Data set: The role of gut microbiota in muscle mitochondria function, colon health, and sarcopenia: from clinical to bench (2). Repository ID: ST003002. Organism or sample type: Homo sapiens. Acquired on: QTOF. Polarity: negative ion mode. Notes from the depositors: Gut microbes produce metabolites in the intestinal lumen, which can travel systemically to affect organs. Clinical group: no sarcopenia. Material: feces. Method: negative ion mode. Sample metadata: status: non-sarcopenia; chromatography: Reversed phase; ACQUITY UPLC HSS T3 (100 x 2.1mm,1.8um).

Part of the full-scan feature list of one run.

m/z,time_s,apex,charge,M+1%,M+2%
284.931,483,3.0e2,-,-,-
249.149,483,2.8e2,-,-,-
160.936,483,2.8e2,-,-,-
102.924,483,3.3e2,-,-,-
481.352,484,1.3e3,-,-,-
457.306,484,6.2e2,-,-,-
563.267,484,6.0e2,-,-,-
98.957,484,3.1e2,-,-,-
210.949,484,7.6e2,-,-,-
550.336,484,3.7e2,-,-,-
255.196,484,3.3e2,-,-,-
211.946,485,8.0e2,-,-,-
277.769,485,3.0e2,-,-,-
547.362,485,3.6e2,-,-,-
495.368,486,7.8e2,-,-,-
407.327,486,7.7e2,-,-,-
471.324,486,5.3e2,-,-,-
451.305,487,1.2e3,-,-,-
427.260,487,5.4e2,-,-,-
143.991,487,3.2e2,-,-,-
476.276,488,1.1e3,1,35,-
499.308,488,7.6e2,-,-,-
536.229,488,4.7e2,-,-,-
405.240,489,1.1e3,-,-,-
496.219,489,6.0e2,-,-,-
78.959,489,4.2e2,-,-,-
432.259,489,6.7e2,-,-,-
899.511,489,4.4e2,-,-,-
520.263,489,3.9e2,-,-,-
407.237,489,3.7e2,-,-,-
420.201,489,3.4e2,-,-,-
500.912,490,2.8e2,-,-,-
313.237,491,3.7e2,-,-,-
173.012,491,3.1e2,-,-,-
270.974,492,3.2e2,-,-,-
199.170,492,3.9e2,-,-,-
523.308,493,1.0e3,1,38,-
429.284,493,8.0e2,-,-,-
244.199,493,4.6e2,-,-,-
183.175,493,5.1e2,-,-,-
770.861,493,3.5e2,-,-,-
465.079,494,8.5e2,-,-,-
241.181,494,6.5e2,-,-,-
257.212,494,4.0e2,-,-,-
101.002,494,4.0e2,-,-,-
414.082,494,1.3e3,-,-,-
481.261,494,3.1e2,-,-,-
277.770,494,2.8e2,-,-,-
552.306,495,3.3e2,-,-,-
473.287,496,7.6e2,-,-,-
555.220,496,3.8e2,-,-,-
576.188,496,8.6e2,-,-,-
551.302,496,8.2e2,-,-,-
531.201,496,4.6e2,-,-,-
511.233,496,4.5e2,-,-,-
487.271,496,3.2e2,-,-,-
552.125,497,1.1e3,1,32,104
172.884,497,5.8e2,-,-,-
884.516,497,3.9e2,-,-,-
477.320,497,3.2e2,-,-,-
573.195,497,9.1e2,-,-,-
170.887,497,7.0e2,-,-,-
518.145,497,4.2e2,-,-,-
505.277,497,3.2e2,-,-,-
212.910,497,2.8e2,-,-,-
216.880,498,1.1e3,-,-,-
516.148,498,5.8e2,-,-,-
143.868,498,4.3e2,-,-,-
216.853,498,4.3e2,-,-,-
821.530,498,4.0e2,-,-,-
575.191,498,3.7e2,-,-,-
145.865,498,3.4e2,-,-,-
500.912,498,2.5e2,-,-,-
556.120,498,3.6e2,-,-,-
539.245,498,3.0e2,-,-,-
493.293,499,5.8e2,-,-,-
523.363,499,3.1e2,-,-,-
850.608,499,6.3e2,1,62,-
490.197,500,8.1e2,-,-,-
464.276,500,5.8e2,-,-,-
599.173,500,4.3e2,-,-,-
896.663,501,1.2e3,1,40,-
534.265,501,1.1e3,-,-,-
535.267,501,6.3e2,-,-,-
415.178,501,5.8e2,-,-,-
535.307,501,5.6e2,-,-,-
707.543,501,4.0e2,-,-,-
597.177,501,3.9e2,-,-,-
779.541,501,3.3e2,-,-,-
435.330,501,1.0e3,-,-,-
895.660,501,1.0e3,-,-,-
534.303,501,9.7e2,-,-,-
377.232,502,1.1e3,-,-,-
494.294,502,8.5e2,1,47,-
498.324,502,5.1e2,-,-,-
576.252,502,4.4e2,-,-,-
432.311,502,3.8e2,-,-,-
556.285,502,2.9e2,-,-,-
518.337,503,4.3e2,-,-,-
557.441,504,5.9e2,-,-,-
